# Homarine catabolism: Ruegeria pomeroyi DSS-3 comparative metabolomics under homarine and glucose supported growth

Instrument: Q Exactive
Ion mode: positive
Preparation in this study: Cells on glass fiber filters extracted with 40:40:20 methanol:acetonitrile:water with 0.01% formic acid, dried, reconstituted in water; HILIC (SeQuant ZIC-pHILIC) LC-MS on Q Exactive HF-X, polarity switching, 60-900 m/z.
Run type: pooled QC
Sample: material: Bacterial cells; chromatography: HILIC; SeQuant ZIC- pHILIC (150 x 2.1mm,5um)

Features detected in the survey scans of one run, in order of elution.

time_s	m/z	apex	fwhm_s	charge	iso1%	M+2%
134	253.1284	4.7e4	6	-	-	-
134	228.1232	4.3e4	4	-	-	-
134	338.1810	3.7e4	7	-	-	-
134	183.1130	3.7e4	5	-	-	-
134	233.1021	3.2e4	6	-	-	-
134	116.0168	3.2e4	6	-	-	-
134	198.1126	3.0e4	20	-	-	-
134	86.0970	2.9e4	15	-	-	-
134	160.0969	2.8e4	16	-	-	-
134	245.1393	2.4e4	9	-	-	-
134	222.1126	2.2e4	38	-	-	-
134	82.0658	2.2e4	18	-	-	-
134	147.0554	1.8e4	8	-	-	-
135	113.0713	1.7e5	4	-	-	-
135	149.0823	1.7e5	4	1	19	-
135	145.0972	1.6e5	4	-	-	-
135	138.0662	1.6e5	4	-	-	-
135	99.0670	1.6e5	4	-	-	-
135	127.0868	1.5e5	4	-	-	-
135	152.0819	1.5e5	4	-	-	-
135	99.0558	1.5e5	17	-	-	-
135	193.1084	1.5e5	4	-	-	-
135	128.0820	1.5e5	5	-	-	-
135	139.0979	1.5e5	3	-	-	-
135	166.0976	1.5e5	5	-	-	-
135	89.0715	1.4e5	5	-	-	-
135	165.0772	1.4e5	4	-	-	-
135	114.0665	1.4e5	9	-	-	-
135	181.1084	1.4e5	4	-	-	-
135	156.0768	1.3e5	4	-	-	-
135	223.1179	1.3e5	4	-	-	-
135	208.1188	1.3e5	9	-	-	-
135	220.1192	1.3e5	4	-	-	-
135	103.0871	1.3e5	4	-	-	-
135	111.0921	1.3e5	4	-	-	-
135	115.0869	1.2e5	3	-	-	-
135	205.1076	1.2e5	4	-	-	-
135	111.0557	1.2e5	14	-	-	-
135	175.0977	1.2e5	4	-	-	-
135	126.1028	1.2e5	4	-	-	-
135	131.0817	1.2e5	5	-	-	-
135	176.0930	1.1e5	3	-	-	-
135	100.0510	1.1e5	4	-	-	-
135	150.1026	1.1e5	3	-	-	-
135	108.0560	1.1e5	4	-	-	-
135	109.0764	9.5e4	4	-	-	-
135	142.0975	9.0e4	3	-	-	-
135	232.1191	8.7e4	4	-	-	-
135	222.1344	8.6e4	6	-	-	-
135	148.0870	8.3e4	4	-	-	-
135	161.0818	8.3e4	4	-	-	-
135	153.0772	8.2e4	4	-	-	-
135	143.0816	8.1e4	6	-	-	-
135	216.1240	8.1e4	6	-	-	-
135	234.1345	7.7e4	5	-	-	-
135	204.1234	7.6e4	10	-	-	-
135	99.0922	7.0e4	8	-	-	-
135	233.1140	6.8e4	8	-	-	-
135	188.0930	6.5e4	7	-	-	-
135	195.0879	6.0e4	4	-	-	-
135	111.0669	5.3e4	14	-	-	-
135	231.1346	5.2e4	7	-	-	-
135	155.0814	5.0e4	3	-	-	-
135	157.0973	4.8e4	7	-	-	-
135	238.1293	4.8e4	7	-	-	-
135	139.0615	4.7e4	6	-	-	-
135	135.0666	4.5e4	4	-	-	-
135	127.0616	4.5e4	16	-	-	-
135	246.1343	4.4e4	7	-	-	-
135	247.1299	4.4e4	6	-	-	-
135	88.0511	4.3e4	133	-	-	-
135	219.1345	4.2e4	3	-	-	-
135	244.1184	4.1e4	7	-	-	-
135	127.0504	4.1e4	13	-	-	-
135	142.0864	4.1e4	22	-	-	-
135	96.0561	4.0e4	11	-	-	-
135	158.0813	4.0e4	14	-	-	-
135	141.0659	3.7e4	9	-	-	-
135	139.0179	3.6e4	29	-	-	-
135	121.0763	3.6e4	12	-	-	-
135	85.0402	3.6e4	8	-	-	-
135	132.0769	3.2e4	5	-	-	-
135	585.2868	3.0e4	8	-	-	-
135	115.0505	2.5e4	75	-	-	-
135	141.1023	2.4e4	18	-	-	-
135	167.0816	2.2e4	6	-	-	-
136	191.1108	7.2e4	37	-	-	-
136	127.0729	7.0e4	68	-	-	-
136	154.0863	6.5e4	7	-	-	-
136	445.1835	6.0e4	7	1	45	-
136	206.1390	5.2e4	7	-	-	-
136	139.0501	3.9e4	6	-	-	-
136	330.2640	2.1e4	13	-	-	-
136	176.1394	1.8e4	26	-	-	-
137	152.0474	4.9e4	69	-	-	-
137	257.0631	3.7e4	7	-	-	-
137	105.0685	2.0e4	33	-	-	-
138	315.1579	2.4e4	19	-	-	-
138	131.1181	2.0e4	23	-	-	-
139	87.0923	1.2e5	6	-	-	-
139	217.1195	1.0e5	5	-	-	-
139	100.0398	3.8e4	58	-	-	-
139	130.0613	3.5e4	23	-	-	-
139	168.0691	1.8e4	9	-	-	-
140	159.0765	2.6e4	11	-	-	-
140	241.1049	2.2e4	11	-	-	-
140	166.0500	2.1e4	69	-	-	-
140	258.2793	1.9e4	24	-	-	-
140	142.0612	1.8e4	7	-	-	-
140	123.1171	1.6e4	63	-	-	-
140	100.1126	1.6e5	169	-	-	-
140	209.1022	1.3e5	8	-	-	-
140	225.2074	1.3e5	57	-	-	-
140	298.0971	1.1e5	24	-	-	-
140	315.3007	7.5e4	38	-	-	-
140	226.1286	6.3e4	8	-	-	-
140	193.0949	5.1e4	13	-	-	-
140	329.2799	4.5e4	23	-	-	-
140	445.1651	3.2e4	39	-	-	-
140	192.1385	2.8e4	7	-	-	-
140	226.9223	2.7e4	6	-	-	-
140	213.0935	2.7e4	49	-	-	-
140	616.4623	2.7e4	7	-	-	-
140	392.2876	2.6e4	8	-	-	-
140	200.1647	2.5e4	9	-	-	-
140	97.9918	2.5e4	12	-	-	-
140	199.1806	2.2e4	87	-	-	-
140	135.1017	2.1e4	34	-	-	-
140	251.2231	2.0e4	9	-	-	-
140	227.2005	1.9e4	6	-	-	-
140	169.1225	1.7e4	5	-	-	-
141	105.0744	1.6e5	100	1	12	-
141	230.2479	7.3e4	60	-	-	-
141	139.0503	5.4e4	7	-	-	-
141	202.2168	1.5e4	7	-	-	-
142	133.0636	3.1e4	78	-	-	-
143	276.1079	1.5e5	13	-	-	-
143	121.0399	3.6e4	27	-	-	-
145	175.0975	1.5e5	4	-	-	-
145	108.0560	1.2e5	4	-	-	-
145	202.1086	1.2e5	8	-	-	-
145	99.0670	1.1e5	5	-	-	-
145	148.0870	1.1e5	4	-	-	-
145	111.0920	1.1e5	4	-	-	-
145	150.1026	1.1e5	5	-	-	-
145	167.0929	1.1e5	5	-	-	-
145	176.0929	1.0e5	4	-	-	-
145	232.1194	9.2e4	4	-	-	-
145	139.0978	7.5e4	5	-	-	-
145	204.1239	6.4e4	4	-	-	-
145	138.1026	5.9e4	3	-	-	-
145	233.1136	5.3e4	8	-	-	-
145	321.1745	3.3e4	5	-	-	-
145	121.0763	2.6e4	10	-	-	-
145	226.1076	2.1e4	16	-	-	-
145	113.1077	2.1e4	52	-	-	-
145	162.0766	1.8e4	8	-	-	-
145	245.1498	1.6e4	8	-	-	-
145	101.1078	1.6e4	6	-	-	-
146	144.0656	7.4e4	72	-	-	-
146	299.1004	1.8e4	17	-	-	-
146	142.1170	1.6e4	26	-	-	-
147	170.9700	2.8e4	16	-	-	-
147	141.0470	1.6e4	52	-	-	-
147	162.0088	1.5e4	30	-	-	-
148	139.0502	3.9e4	7	-	-	-
148	128.9536	3.8e4	44	-	-	-
148	144.9275	1.6e4	46	-	-	-
149	148.0957	1.5e4	21	-	-	-
151	106.0867	1.1e5	137	-	-	-
151	185.1284	2.4e4	74	-	-	-
151	120.0658	2.2e4	36	-	-	-
152	75.1005	5.0e4	107	-	-	-
152	225.1964	1.7e4	25	-	-	-
152	154.1339	1.7e4	6	-	-	-
153	95.0609	1.7e5	4	-	-	-
153	96.0449	1.6e5	16	-	-	-
153	112.0621	1.5e5	11	-	-	-
153	96.0562	5.4e4	8	-	-	-
153	107.0608	5.1e4	19	-	-	-
153	120.0559	4.7e4	13	-	-	-
153	85.0515	4.1e4	19	-	-	-
153	212.0743	3.9e4	19	-	-	-
153	108.0448	1.6e4	19	-	-	-
153	383.2177	1.5e4	20	-	-	-
154	164.1364	2.5e4	35	-	-	-
154	210.0585	2.3e4	16	-	-	-
154	159.0224	1.9e4	13	-	-	-
154	89.1079	1.8e4	58	-	-	-
154	226.0532	1.8e4	37	-	-	-
154	101.1078	1.5e4	14	-	-	-
154	340.3483	1.5e4	16	-	-	-
155	113.0461	3.6e4	36	-	-	-
155	88.1127	2.8e4	228	-	-	-
155	78.9563	1.6e4	11	-	-	-
155	91.0508	1.0e5	115	-	-	-
155	107.0859	1.7e4	21	-	-	-
155	70.0407	1.7e4	21	-	-	-
155	245.0955	1.6e4	86	-	-	-
155	229.1914	1.5e4	18	-	-	-
157	144.0808	1.8e4	32	-	-	-
157	423.1828	1.8e4	34	-	-	-
157	106.0656	1.6e4	13	-	-	-
157	202.2167	1.5e4	80	-	-	-
158	278.9031	2.4e4	40	-	-	-
158	259.1476	2.0e4	75	-	-	-
158	72.0451	1.7e4	19	-	-	-
158	156.0769	1.6e4	11	-	-	-
160	150.0268	2.3e4	102	-	-	-
160	102.0554	1.8e4	76	-	-	-
161	111.0808	1.8e4	111	-	-	-
162	88.0763	1.7e5	15	-	-	-
162	151.1230	1.5e4	49	-	-	-
163	151.0915	2.9e4	24	-	-	-
163	159.0765	1.5e4	20	-	-	-
164	95.0190	2.1e4	46	-	-	-
165	147.0553	1.5e4	9	-	-	-
167	64.0165	9.6e4	155	-	-	-
167	317.1917	2.0e4	20	-	-	-
167	84.0814	1.9e4	51	-	-	-
167	220.1697	1.5e4	84	-	-	-
168	663.4531	1.5e4	20	-	-	-
169	139.0502	3.9e4	7	-	-	-
169	124.0588	3.4e4	21	-	-	-
169	61.0485	2.0e4	77	-	-	-
169	286.2376	1.5e4	25	-	-	-
169	212.1646	1.5e4	57	-	-	-
170	101.0602	1.7e4	13	-	-	-
172	115.0695	2.5e4	22	-	-	-
172	360.3237	1.6e4	31	-	-	-
172	186.1489	1.6e4	13	-	-	-
172	340.3482	1.6e4	22	-	-	-
173	134.0966	2.6e4	201	-	-	-
173	242.1581	1.6e4	25	-	-	-
174	97.0401	8.4e4	33	-	-	-
174	284.2947	1.5e4	103	-	-	-
174	122.0603	1.5e4	66	-	-	-
176	188.9577	1.4e5	39	-	-	-
176	610.1838	1.9e4	126	-	-	-
176	87.0640	1.5e4	13	-	-	-
177	148.0869	1.5e4	28	-	-	-
178	85.0766	1.6e5	4	-	-	-
178	317.1918	1.7e4	30	-	-	-
178	76.0400	1.5e4	10	-	-	-
179	88.0763	1.6e5	8	-	-	-
179	124.0871	5.9e4	88	-	-	-
179	147.9311	2.6e4	32	-	-	-
179	365.3163	1.6e4	11	-	-	-
180	69.0455	9.3e4	18	-	-	-
180	332.1622	1.9e4	78	-	-	-
182	167.0928	4.0e4	28	-	-	-
182	149.9309	2.2e4	34	-	-	-
182	335.1577	1.9e4	54	-	-	-
182	157.0972	1.8e4	28	-	-	-
184	216.0664	5.4e4	22	-	-	-
184	236.0729	4.1e4	37	-	-	-
184	168.0962	2.9e4	25	-	-	-
184	153.0574	2.8e4	13	-	-	-
184	424.3632	1.7e4	25	-	-	-
184	174.1853	1.5e4	67	-	-	-
185	342.2024	4.1e4	62	-	-	-
186	190.9573	1.4e5	38	-	-	-
186	175.0392	5.7e4	20	-	-	-
187	131.0754	9.1e4	15	-	-	-
187	80.9485	1.9e4	48	-	-	-
187	302.1475	1.8e4	112	-	-	-
187	275.1037	1.7e4	20	-	-	-
187	240.1706	1.5e4	26	-	-	-
188	188.0319	2.6e4	36	-	-	-
189	257.0632	3.7e4	18	-	-	-
190	133.0635	2.5e4	8	-	-	-
190	89.0603	1.6e4	79	-	-	-
192	186.2217	2.7e4	61	-	-	-
192	641.3205	1.8e4	16	-	-	-
192	73.0655	1.7e4	77	-	-	-
192	211.1078	1.6e4	13	-	-	-
193	300.1693	2.3e4	26	-	-	-
193	350.3265	1.9e4	41	-	-	-
193	220.1182	1.7e4	30	-	-	-
193	340.2676	1.6e4	8	-	-	-
198	139.0503	3.8e4	18	-	-	-
198	278.2026	1.8e4	99	-	-	-
200	140.0819	1.0e5	22	-	-	-
200	125.0824	9.6e4	32	-	-	-
200	87.0923	8.0e4	4	-	-	-
200	137.0823	5.3e4	5	-	-	-
200	123.0667	3.8e4	6	-	-	-
200	156.0769	3.2e4	5	-	-	-
200	99.0670	2.8e4	13	-	-	-
200	141.0770	2.8e4	6	-	-	-
200	169.1084	2.4e4	4	-	-	-
200	170.0925	2.3e4	10	-	-	-
200	133.0635	2.3e4	10	-	-	-
200	131.0817	2.2e4	4	-	-	-
200	163.0978	1.9e4	33	-	-	-
200	166.0976	1.6e4	7	-	-	-
202	257.1497	1.6e4	27	-	-	-
203	168.0656	3.5e4	25	-	-	-
203	150.0551	1.7e4	31	-	-	-
203	272.2584	1.6e4	29	-	-	-
204	170.0780	7.7e4	17	-	-	-
204	152.0675	3.9e4	21	-	-	-
206	225.1962	1.7e4	66	-	-	-
206	80.9485	1.6e4	39	-	-	-
206	121.0762	1.5e4	21	-	-	-
208	154.0499	3.1e4	27	-	-	-
208	141.0470	1.5e4	19	-	-	-
209	170.1003	3.6e4	23	-	-	-
209	97.0845	2.8e4	27	-	-	-
209	231.9855	2.5e4	24	-	-	-
209	244.1909	1.7e4	131	-	-	-
209	154.1339	1.5e4	44	-	-	-
211	154.0802	6.9e4	22	-	-	-
212	172.0909	1.2e5	23	-	-	-
212	160.0605	3.9e4	32	-	-	-
212	468.3896	1.6e4	25	-	-	-
213	179.0927	2.4e4	11	-	-	-
213	164.0932	2.3e4	18	-	-	-
215	115.1233	1.5e4	122	-	-	-
216	226.1286	1.7e4	23	-	-	-
218	222.1490	2.1e4	9	-	-	-
219	61.0404	1.7e5	15	-	-	-
219	209.1021	3.2e4	24	-	-	-
219	141.0470	1.5e4	34	-	-	-
219	194.1541	1.5e4	65	-	-	-
220	112.0621	4.6e4	17	-	-	-
220	133.0636	2.5e4	42	-	-	-
220	176.1394	1.9e4	125	-	-	-
220	210.0584	1.9e4	38	-	-	-
220	298.0897	1.8e4	29	-	-	-
220	367.3320	1.7e4	82	-	-	-
221	85.0766	1.2e5	4	-	-	-
221	164.1009	1.8e4	19	-	-	-
221	242.1581	1.5e4	63	-	-	-
222	252.1091	1.2e5	30	-	-	-
222	141.0659	8.1e4	21	-	-	-
222	134.0602	5.2e4	13	-	-	-
222	278.9032	1.8e4	63	-	-	-
222	360.1807	1.6e4	8	-	-	-
223	173.1002	4.7e4	13	-	-	-
223	153.0661	2.7e4	19	-	-	-
223	167.1068	1.8e4	164	-	-	-
223	340.3483	1.6e4	34	-	-	-
225	340.2677	1.5e4	27	-	-	-
226	276.1078	9.8e4	25	1	11	-
226	121.0889	1.5e4	88	-	-	-
227	240.1705	1.5e4	33	-	-	-
228	253.1125	1.6e4	30	-	-	-
228	218.0727	2.2e4	21	-	-	-
228	282.1196	1.8e4	37	-	-	-
229	336.3108	1.6e4	34	-	-	-
231	239.0890	2.0e4	8	-	-	-
232	371.3633	1.6e4	19	-	-	-
234	116.0709	9.8e4	27	-	-	-
235	146.0812	2.0e4	57	-	-	-
235	124.1033	1.6e4	86	-	-	-
237	137.0460	1.7e4	22	-	-	-
238	478.8650	1.5e4	21	-	-	-
239	191.0486	1.5e4	15	-	-	-
241	126.0664	1.7e5	4	-	-	-
241	125.0711	1.6e5	4	-	-	-
241	152.0819	1.6e5	4	-	-	-
241	156.0769	1.4e5	6	-	-	-
241	113.0713	1.3e5	4	-	-	-
241	170.0925	1.3e5	7	-	-	-
241	166.0976	1.3e5	10	-	-	-
241	108.0560	1.3e5	5	-	-	-
241	138.0663	1.2e5	4	-	-	-
241	220.1191	1.2e5	7	-	-	-
241	127.0868	1.1e5	4	-	-	-
241	145.0972	1.0e5	4	-	-	-
241	175.0976	1.0e5	7	-	-	-
241	176.0927	9.6e4	4	-	-	-
241	128.0820	9.3e4	4	-	-	-
241	100.0510	9.0e4	4	-	-	-
241	153.0772	8.7e4	4	-	-	-
241	139.0974	8.7e4	7	-	-	-
241	150.1027	8.6e4	5	-	-	-
241	169.1085	8.6e4	6	-	-	-
241	148.0869	8.1e4	9	-	-	-
241	111.0920	8.0e4	4	-	-	-
241	117.0662	8.0e4	4	-	-	-
241	232.1193	6.8e4	4	-	-	-
241	138.1026	6.5e4	5	-	-	-
241	126.1028	6.4e4	4	-	-	-
241	115.0869	6.0e4	6	-	-	-
241	195.0879	5.6e4	4	-	-	-
241	139.0866	5.5e4	4	-	-	-
241	233.1137	5.5e4	9	-	-	-
241	204.1239	5.0e4	4	-	-	-
241	142.0612	4.9e4	6	-	-	-
241	135.0666	4.7e4	4	-	-	-
241	142.0976	4.6e4	6	-	-	-
241	155.0815	4.6e4	6	-	-	-
241	143.0816	4.3e4	5	-	-	-
241	157.0972	3.7e4	4	-	-	-
241	120.0559	3.6e4	5	-	-	-
241	85.0403	2.9e4	8	-	-	-
241	121.0762	2.6e4	10	-	-	-
241	129.1024	1.9e4	24	-	-	-
